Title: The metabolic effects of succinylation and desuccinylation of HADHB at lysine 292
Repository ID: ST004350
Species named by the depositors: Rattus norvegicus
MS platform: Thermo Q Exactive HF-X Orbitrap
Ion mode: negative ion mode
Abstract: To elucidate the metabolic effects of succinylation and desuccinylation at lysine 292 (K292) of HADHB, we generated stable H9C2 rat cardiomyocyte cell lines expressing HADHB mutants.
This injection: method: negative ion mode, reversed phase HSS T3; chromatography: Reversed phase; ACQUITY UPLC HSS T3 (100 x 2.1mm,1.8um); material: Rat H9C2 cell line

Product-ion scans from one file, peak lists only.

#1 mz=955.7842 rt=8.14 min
78.9576:100 168.0423:50 255.2319:35 256.2375:3 281.2453:8 301.0331:5 339.1981:2 659.5096:7 685.5316:26 686.5333:4

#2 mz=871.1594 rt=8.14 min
61.9871:23 78.9578:100 83.0494:11 91.0209:13 116.9270:23 140.0106:13 152.9946:39 165.0410:15 223.0295:39 255.2321:67 256.2332:12 269.2492:21 281.2464:31 283.2622:27 301.0107:34 303.2318:21 307.2623:22 595.6013:13

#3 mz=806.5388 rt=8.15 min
59.0127:9 61.9871:9 78.9577:100 96.9589:37 109.0646:8 116.9270:10 124.8749:12 126.8715:10 140.0106:17 152.9951:27 196.0384:12 226.9970:10 255.2316:37 281.2469:32 282.2516:11 283.2628:55 284.2680:12 301.0219:12

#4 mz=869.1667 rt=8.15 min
61.9871:23 78.9577:100 96.9589:9 152.9824:10 152.9939:54 223.0259:15 241.0116:10 255.2328:44 267.2307:10 281.2464:21 283.2674:14 301.0163:34 327.2315:11 328.2315:10 329.2489:33 330.2517:29 369.9311:9 765.9286:9

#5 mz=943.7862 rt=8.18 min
71.0125:5 78.9578:100 109.0096:3 141.0892:3 152.9946:6 168.0426:47 232.0853:4 241.8533:4 255.2328:48 281.2464:12 283.2622:7 301.0275:12 364.3580:4 421.3640:6 673.5361:25

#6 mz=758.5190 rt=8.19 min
59.0128:18 78.9577:100 79.9560:9 140.0103:19 152.9946:16 168.0424:29 196.0384:13 255.2332:18 279.2319:9 281.2464:48 282.2516:10 283.2622:17 295.2250:20 297.2442:16 301.0331:9 327.2315:11 448.2811:9 685.5303:10

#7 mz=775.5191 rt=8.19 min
59.0127:19 61.9871:19 78.9576:100 79.9568:12 96.9589:25 96.9691:9 99.9248:11 124.8748:52 140.0106:23 152.9946:25 196.0384:16 255.2312:47 267.2354:24 281.2472:72 282.2504:30 283.2628:30 301.0331:17 313.2400:10

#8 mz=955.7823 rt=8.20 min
78.9578:100 96.9681:3 168.0427:57 255.2324:41 256.2332:2 281.2469:7 300.9995:2 301.0331:4 659.5117:4 685.5323:28 686.5333:4

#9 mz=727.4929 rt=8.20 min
59.0127:45 61.9871:30 78.9576:100 79.9560:17 80.9640:12 83.0494:15 96.9589:14 96.9681:12 152.9946:21 241.0116:12 253.2174:11 255.2322:22 278.7716:11 279.2319:11 281.2469:96 282.2516:12 283.2622:29 301.0051:17

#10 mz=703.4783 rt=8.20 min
61.9871:27 69.8990:13 78.9576:100 80.9640:22 96.9589:34 96.9681:13 149.0969:28 152.9946:41 227.2028:13 253.2174:39 255.2329:71 256.2376:18 281.2473:58 283.2622:27 557.0122:13

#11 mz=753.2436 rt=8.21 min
59.0127:10 78.9578:39 79.9562:100 80.9642:13 89.0413:21 106.9798:10 109.0649:22 140.0106:7 152.9940:10 163.0613:12 219.0780:7 221.0476:6 241.0116:7 255.2322:6 283.2623:11 301.0107:7 496.2758:9 753.2327:28

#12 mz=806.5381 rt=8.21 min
59.0127:11 61.9871:7 78.9576:100 83.0494:8 96.9586:29 109.0646:10 116.9270:11 124.8749:10 126.8715:8 140.0102:17 152.9941:20 196.0384:9 223.0295:7 255.2318:42 281.2518:22 282.2516:8 283.2622:45 301.0219:12

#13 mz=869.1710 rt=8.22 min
61.9871:24 78.9575:100 91.0209:16 96.9579:13 140.0106:12 152.9940:56 165.0410:18 196.0384:16 199.8227:10 223.0295:38 239.1229:10 255.2322:40 281.2514:15 283.2674:14 301.0051:30 328.2379:14 329.2489:35 330.2517:17

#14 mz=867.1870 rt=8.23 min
61.9871:17 78.9577:100 83.0494:8 96.9681:10 135.1167:8 152.9947:96 229.1974:14 255.2322:15 281.2464:15 283.2375:53 284.2475:27 301.0051:18 301.0387:8 327.2300:71 328.2375:35 329.2492:75 455.8755:8

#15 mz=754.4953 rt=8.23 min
59.0127:10 61.9871:6 78.9579:42 79.9562:100 80.9641:16 89.0412:19 106.9797:7 109.0646:10 140.0106:10 152.9946:10 163.0605:10 196.0384:6 219.0815:6 255.2322:12 281.2464:6 283.2622:5 301.0331:9 309.2785:7

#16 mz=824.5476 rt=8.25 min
59.0127:7 61.9870:19 74.9894:5 78.9578:100 83.0494:4 96.9589:4 96.9681:9 140.0106:10 152.9946:10 156.9098:4 196.0384:6 223.0295:5 226.9970:10 281.2467:32 282.2516:5 283.2674:9 301.0051:11 331.2656:12

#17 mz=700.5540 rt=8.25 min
59.0127:28 61.9871:25 71.0125:20 78.9584:100 149.0168:15 152.9946:39 168.0426:19 205.0446:16 253.2174:23 255.2322:19 281.2514:44 283.2622:19 301.0107:34 310.1621:21 455.1971:17 530.6370:18

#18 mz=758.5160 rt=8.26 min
59.0127:14 78.9576:100 79.9560:17 140.0096:27 152.9946:15 168.0426:22 196.0384:16 279.2319:13 281.2464:48 282.2516:10 283.2674:13 295.2255:16 301.0219:20 309.2785:9 327.2315:22 430.2679:12 448.2811:13 685.5110:14

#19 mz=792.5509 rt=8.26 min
59.0127:17 78.9577:100 96.9589:11 140.0106:19 152.9944:38 253.2177:57 254.2201:27 255.2335:27 269.2493:21 279.2326:45 280.2364:13 281.2464:16 283.2666:33 301.0275:16 303.2318:13 327.2315:13 345.2397:17 464.3080:12

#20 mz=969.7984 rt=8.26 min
71.0125:4 78.9578:100 168.0427:54 237.1739:3 269.2490:28 270.2528:3 281.2465:15 301.0107:9 476.8658:4 673.5315:8 685.5329:20 686.5334:5 961.8531:3

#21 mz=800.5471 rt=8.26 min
59.0127:22 61.9871:18 78.9577:100 80.9640:11 96.9589:17 140.0106:24 143.0691:11 152.9952:88 196.0384:13 253.2131:11 279.2319:13 281.2464:24 282.2516:17 283.2622:19 300.9939:11 301.0275:30 353.2333:10 551.7575:10

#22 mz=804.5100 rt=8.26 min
59.0127:11 78.9577:93 79.9560:33 80.9640:20 83.0494:11 96.9590:100 116.9270:9 133.0648:11 140.0106:20 152.9946:29 223.0259:11 269.2492:16 279.2319:9 281.2468:83 282.2465:12 283.2628:70 301.0219:25 685.2798:9

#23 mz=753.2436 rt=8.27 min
59.0127:11 61.9871:10 78.9577:75 79.9560:100 80.9640:10 89.0414:23 96.9589:10 96.9681:14 106.9797:10 109.0648:31 152.9946:12 163.0605:12 241.0116:10 255.2322:9 283.2622:15 301.0163:18 496.2758:19 753.2383:25

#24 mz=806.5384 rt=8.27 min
59.0127:8 61.9871:7 78.9577:100 79.9560:8 83.0494:8 96.9586:22 109.0646:7 116.9270:10 140.0106:11 152.9946:18 226.9970:9 255.2322:19 269.2492:20 281.2472:25 282.2516:8 283.2628:40 284.2680:12 301.0219:19

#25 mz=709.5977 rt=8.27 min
59.0127:3 78.9579:22 83.0486:6 152.9946:5 168.0426:6 227.1991:12 251.2393:4 255.2322:3 281.2464:3 283.2622:5 289.2885:5 301.0107:6 303.2318:9 307.2971:100 308.3055:13 327.9508:3 659.5117:3 675.6570:3

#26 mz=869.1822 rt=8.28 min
61.8846:14 61.9871:43 78.9577:100 152.9944:73 183.1184:15 250.8550:16 281.2464:29 283.2674:17 301.0163:56 329.2489:55 330.2517:48 463.4931:16 838.5519:18

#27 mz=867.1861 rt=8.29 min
61.9871:20 78.9576:100 89.9024:11 121.1007:10 152.9943:88 229.1974:11 283.2383:44 284.2475:27 285.2533:14 301.0051:25 301.0387:16 327.2311:57 328.2379:24 329.2496:64 371.1179:10 614.0417:9 640.5309:9 797.8165:10

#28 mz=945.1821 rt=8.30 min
78.9578:100 144.0032:13 168.0426:43 265.8759:13 269.2492:44 281.2464:14 283.2622:23 301.0275:39 660.5128:15

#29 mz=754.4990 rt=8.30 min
59.0127:26 78.9578:100 79.9561:78 80.9640:28 89.0411:16 96.9589:21 101.0221:13 106.9797:17 109.0646:15 140.0106:27 152.9946:22 163.0605:12 255.2322:23 281.2464:20 283.2622:14 301.0331:30 309.2785:13 436.2801:12

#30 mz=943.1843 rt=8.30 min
78.9579:100 152.9946:14 157.0809:10 164.8841:11 168.0426:32 196.0384:10 223.0295:13 269.2492:34 281.2464:33 282.2516:16 300.9939:11 301.0275:22 482.8350:14

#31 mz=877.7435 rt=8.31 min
78.9578:100 96.9589:17 99.9237:15 152.9946:64 178.9095:16 198.8800:15 241.0116:22 269.2492:22 281.2464:46 283.2622:37 284.2629:19 299.2635:16 301.0275:43 339.1981:25 340.1996:17 734.7165:16

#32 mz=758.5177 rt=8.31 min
59.0127:10 61.9871:9 78.9577:100 96.9589:16 140.0106:19 152.9946:13 168.0426:32 196.0384:13 279.2319:10 281.2481:39 283.2367:9 283.2674:12 295.2255:18 297.2452:12 301.0051:10 327.2315:19 448.2811:15 685.5303:12

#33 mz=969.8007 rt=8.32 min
71.0125:5 77.0120:3 78.9577:100 91.0209:3 128.9949:3 168.0425:58 269.2483:24 281.2456:16 295.0676:3 301.0219:9 673.5315:7 685.5309:22 747.4507:4

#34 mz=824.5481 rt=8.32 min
59.0127:5 61.9871:27 78.9577:100 96.9589:7 96.9681:12 140.0106:5 152.9946:9 223.0295:10 226.9970:11 281.2461:35 282.2516:9 282.7205:4 283.2622:9 301.0107:13 331.2656:10 332.2711:7 481.4371:4 812.4824:5

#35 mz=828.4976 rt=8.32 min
59.0127:25 61.9871:18 78.9579:100 83.0486:13 96.9589:15 96.9681:9 109.0646:12 121.9998:10 138.1652:8 140.0106:29 152.9946:23 196.0384:15 214.9767:10 240.8952:10 283.2622:18 283.9031:9 301.0219:32 683.4348:9

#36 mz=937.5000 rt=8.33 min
78.9577:8 269.2487:100 270.2527:8 301.0051:2 669.3843:17 670.3715:2

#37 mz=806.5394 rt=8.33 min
59.0127:6 61.9871:13 78.9576:100 96.9587:27 116.9270:8 140.0106:7 152.9946:15 223.0259:9 226.9933:8 255.2330:17 269.2160:7 269.2488:50 270.2520:25 281.2464:14 282.2516:6 283.2634:34 284.2680:6 301.0163:11

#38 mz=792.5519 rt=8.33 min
59.0127:16 61.9871:13 78.9578:100 96.9589:11 116.9270:12 140.0106:14 152.9946:36 196.0384:13 253.2175:69 254.2192:33 255.2315:33 269.2492:18 279.2325:64 280.2364:15 281.2464:17 283.2665:36 303.2318:20 327.2315:19

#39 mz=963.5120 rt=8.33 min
74.0235:9 78.9575:13 79.9568:3 111.0552:3 241.0116:2 269.2492:4 283.2622:5 292.3015:3 295.2631:100 296.2690:11 301.0163:7 349.3235:21 350.3292:4 381.3083:6 393.3097:23 394.3173:4 695.3883:17 696.3904:3

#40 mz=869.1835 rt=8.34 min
61.0819:14 61.9871:51 72.9396:13 78.9579:97 91.0209:13 129.9740:13 152.9942:70 174.0229:14 281.2464:22 283.2674:19 301.0051:33 329.2489:50 330.2517:39 333.2813:100 334.2828:20 656.4496:14

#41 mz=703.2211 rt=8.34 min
78.9577:6 79.9560:4 96.9589:4 111.9883:4 116.1531:3 146.0733:3 301.0275:11 303.0905:100 304.0953:8 412.4905:4 421.4105:4 435.0996:83 435.1670:7 436.0357:4 436.1041:14 447.3452:4

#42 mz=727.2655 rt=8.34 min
51.0154:3 59.0126:100 61.9871:3 62.9630:3 78.9576:26 96.9589:2 152.9946:3 205.1581:4 255.2322:2 281.2464:4 283.2622:2 301.0107:4 459.1423:85 460.1480:11

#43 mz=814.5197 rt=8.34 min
59.0127:29 61.9871:25 78.9577:100 79.9561:45 80.9640:20 96.9589:18 140.0106:29 152.9946:31 196.0354:13 223.0295:12 255.2322:17 277.2191:18 279.2319:12 281.2464:16 283.2622:38 301.0051:14 301.2182:14 303.2318:29

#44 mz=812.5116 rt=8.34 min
59.0127:23 61.9871:18 78.9578:100 79.9560:27 96.9589:12 140.0106:24 152.9946:17 196.0384:16 223.0295:15 227.2028:17 277.2142:8 281.2464:26 283.2622:18 301.0163:17 303.2318:17 305.2428:9 436.2801:14 462.2957:7

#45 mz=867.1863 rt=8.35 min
61.9871:24 78.9578:100 109.1344:8 127.0281:9 135.0274:8 148.8939:8 152.9948:94 229.1974:13 281.2464:17 283.2384:40 284.2475:17 285.2585:11 301.0107:28 327.2336:39 328.2379:20 329.2481:63 486.8232:9

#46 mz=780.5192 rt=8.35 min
59.0127:12 61.9876:11 78.9577:51 99.9249:44 115.9196:8 116.9272:25 126.8715:10 140.0106:11 152.9946:12 157.9659:26 196.0384:10 223.0259:11 255.2322:13 281.2514:12 283.2624:100 284.2680:12 300.9995:10 386.2070:8

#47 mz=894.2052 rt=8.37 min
78.9576:100 96.9589:33 152.9946:21 217.1725:20 223.0295:28 225.0056:34 283.2622:45 301.0051:27 456.3356:22 677.1300:21 697.5162:24

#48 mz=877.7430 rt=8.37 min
61.9871:28 78.9577:100 79.9023:20 83.0486:21 96.9589:34 152.9946:78 223.0259:59 281.2464:35 283.2622:72 301.0275:35 339.1981:41 340.2063:24 342.2430:38 433.0987:18 536.1117:19 551.5072:20 722.4091:18 765.8376:23

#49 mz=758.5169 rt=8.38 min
59.0127:12 78.9579:100 79.9560:6 80.9640:7 96.9589:9 140.0106:11 152.9946:7 168.0429:35 196.0384:8 255.2322:7 281.2477:23 283.2367:7 295.2255:8 301.0051:7 327.2315:11 430.2679:6 627.5236:7 685.5303:13

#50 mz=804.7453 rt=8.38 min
69.0332:2 78.9577:21 79.9560:7 80.9640:8 96.9589:22 116.9270:6 124.8749:3 140.0106:2 152.9946:5 223.0259:2 255.2322:4 269.2491:100 270.2528:5 280.2666:5 281.2460:11 283.2632:9 301.0051:3 301.0387:3

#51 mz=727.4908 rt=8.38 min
59.0127:100 61.9871:13 78.9576:58 79.9568:11 80.9640:12 83.0494:10 96.9589:14 96.9691:8 152.9946:15 188.0079:6 280.0703:7 281.2444:27 283.2674:9 300.9995:12 301.0331:11 344.4010:6 459.1425:76 460.1477:14

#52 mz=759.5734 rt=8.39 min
59.0127:9 61.9876:4 78.9576:100 79.9560:4 96.9589:7 140.0106:6 152.9946:4 168.0424:54 196.0384:4 253.2168:14 267.2307:4 279.2319:3 281.2459:13 283.2674:3 301.0387:5 627.5236:9 685.5295:21 686.5333:4

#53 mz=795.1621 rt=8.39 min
59.0127:11 61.9876:10 78.9576:64 80.9640:7 96.9589:8 116.9270:10 140.0106:7 152.9947:21 255.2322:16 256.2376:7 259.2403:7 279.2309:24 280.2364:8 281.2463:100 281.2818:7 301.0107:14 303.2318:55 305.2485:8

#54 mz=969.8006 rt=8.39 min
71.0132:4 78.9576:100 79.8985:3 89.0230:4 130.9885:4 168.0422:50 203.7802:4 269.2478:24 281.2514:5 301.0107:14 444.4844:4 464.0826:4 673.5128:6 685.5306:21 686.5334:7 821.6083:4

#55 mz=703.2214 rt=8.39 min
61.9871:36 78.9577:83 79.9560:16 80.9640:24 81.1081:11 96.9589:29 149.0969:14 152.9946:36 193.0872:12 255.2322:29 269.2492:11 281.2464:35 283.2622:26 301.0275:33 303.0890:77 435.1003:100 436.0943:13 601.0215:11

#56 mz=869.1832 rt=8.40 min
61.9871:46 78.9578:100 96.9589:13 116.9283:11 152.9942:53 281.2464:19 301.0163:37 313.1626:13 327.2379:16 329.2489:47 330.2517:28 333.2812:29 818.8594:12

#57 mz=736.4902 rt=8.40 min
59.0128:15 61.9871:7 78.9578:100 79.9560:6 96.9681:8 140.0111:15 152.9946:5 168.0428:24 196.0354:6 227.1993:23 253.2169:19 255.2324:52 256.2375:6 257.2280:11 283.2622:5 301.0275:6 301.2188:22 303.2323:18

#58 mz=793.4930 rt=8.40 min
59.0127:15 61.9871:14 78.9577:100 96.9589:9 116.9270:11 140.0106:13 152.9945:23 253.2174:13 254.2196:11 255.2330:39 269.2492:14 279.2322:54 280.2364:12 281.2464:10 283.2650:30 301.0219:12 303.2327:30 327.2315:9

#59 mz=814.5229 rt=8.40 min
59.0127:28 61.9871:27 78.9578:100 79.9560:30 80.9640:12 96.9589:12 140.0106:18 152.9946:28 196.0354:13 253.2174:18 255.2322:19 277.2142:25 279.2319:19 281.2464:12 283.2622:27 300.9995:17 301.2182:23 303.2318:39

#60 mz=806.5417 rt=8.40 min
59.0127:8 61.9875:19 78.9576:100 79.9560:7 96.9587:22 116.9270:12 140.0106:9 152.9946:14 223.0259:8 226.9970:10 255.2322:18 269.2488:95 270.2524:45 271.2572:5 281.2464:9 283.2612:29 301.0163:14 725.0847:5
